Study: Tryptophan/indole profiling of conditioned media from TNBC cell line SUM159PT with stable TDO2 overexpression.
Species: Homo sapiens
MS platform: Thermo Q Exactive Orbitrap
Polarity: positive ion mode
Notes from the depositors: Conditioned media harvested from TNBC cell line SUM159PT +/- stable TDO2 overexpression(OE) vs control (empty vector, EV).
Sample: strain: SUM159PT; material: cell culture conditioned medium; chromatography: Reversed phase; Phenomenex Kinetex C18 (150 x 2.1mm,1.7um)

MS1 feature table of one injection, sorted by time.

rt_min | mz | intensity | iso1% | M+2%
3.71 | 130.095 | 3.1e3 | - | -
3.71 | 233.149 | 3.0e3 | - | -
3.71 | 358.842 | 2.9e3 | - | -
3.71 | 139.123 | 2.9e3 | - | -
3.71 | 824.539 | 2.8e3 | - | -
3.71 | 333.838 | 2.8e3 | - | -
3.71 | 850.553 | 2.6e3 | - | -
3.71 | 226.951 | 5.2e5 | 3 | -
3.71 | 158.964 | 3.0e5 | - | -
3.71 | 132.003 | 1.5e5 | 3 | -
3.71 | 107.967 | 1.0e5 | - | -
3.71 | 242.925 | 9.1e4 | - | -
3.71 | 294.939 | 7.9e4 | 5 | -
3.71 | 243.941 | 7.8e4 | - | -
3.71 | 362.926 | 7.0e4 | - | -
3.71 | 148.993 | 5.2e4 | - | -
3.71 | 148.935 | 3.7e4 | - | -
3.71 | 175.954 | 3.7e4 | - | -
3.71 | 232.896 | 3.6e4 | - | -
3.71 | 430.913 | 3.6e4 | - | -
3.71 | 69.045 | 3.6e4 | - | -
3.71 | 103.131 | 3.0e4 | - | -
3.71 | 145.985 | 2.9e4 | - | -
3.71 | 96.922 | 2.8e4 | - | -
3.71 | 247.166 | 2.7e4 | - | -
3.71 | 74.060 | 2.7e4 | - | -
3.71 | 174.938 | 2.5e4 | - | -
3.71 | 106.950 | 2.5e4 | - | -
3.71 | 199.990 | 2.2e4 | - | -
3.71 | 103.955 | 2.0e4 | - | -
3.71 | 203.933 | 1.9e4 | - | -
3.71 | 311.929 | 1.9e4 | - | -
3.71 | 118.122 | 1.9e4 | - | -
3.71 | 310.912 | 1.8e4 | - | -
3.71 | 498.900 | 1.8e4 | - | -
3.71 | 378.900 | 1.7e4 | - | -
3.71 | 123.941 | 1.6e4 | - | -
3.71 | 379.916 | 1.6e4 | - | -
3.71 | 210.978 | 1.5e4 | - | -
3.71 | 130.159 | 1.4e4 | - | -
